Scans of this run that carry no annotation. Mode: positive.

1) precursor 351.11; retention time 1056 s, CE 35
M/Z: 333.24; 332.42; 351.20
rel. int.: 10000; 1181; 840

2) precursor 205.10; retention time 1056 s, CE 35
M/Z: 189.12; 190.09
rel. int.: 10000; 309

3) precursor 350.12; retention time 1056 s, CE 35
M/Z: 332.17; 350.23
rel. int.: 10000; 1061

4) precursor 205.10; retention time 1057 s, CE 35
M/Z: 188.06; 189.05
rel. int.: 10000; 1445

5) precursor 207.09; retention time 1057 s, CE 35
M/Z: 189.13
rel. int.: 10000

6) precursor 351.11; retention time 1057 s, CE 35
M/Z: 333.15; 351.13
rel. int.: 10000; 966

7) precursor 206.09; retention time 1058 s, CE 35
M/Z: 188.09; 189.12
rel. int.: 10000; 9634

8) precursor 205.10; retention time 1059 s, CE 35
M/Z: 188.08; 189.14
rel. int.: 10000; 1476

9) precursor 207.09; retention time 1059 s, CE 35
M/Z: 189.03; 190.09
rel. int.: 10000; 340

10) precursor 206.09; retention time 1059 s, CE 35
M/Z: 188.15; 189.12
rel. int.: 10000; 8833

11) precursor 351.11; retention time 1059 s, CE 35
M/Z: 333.18; 351.15
rel. int.: 10000; 994

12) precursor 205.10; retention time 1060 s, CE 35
M/Z: 188.09; 189.12
rel. int.: 10000; 1548

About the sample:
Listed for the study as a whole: Medicago truncatula, blank sample
MS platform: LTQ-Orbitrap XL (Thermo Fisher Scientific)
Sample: treatment: 15N-labeled; tissue: shoot; organism: Medicago truncatula
Project: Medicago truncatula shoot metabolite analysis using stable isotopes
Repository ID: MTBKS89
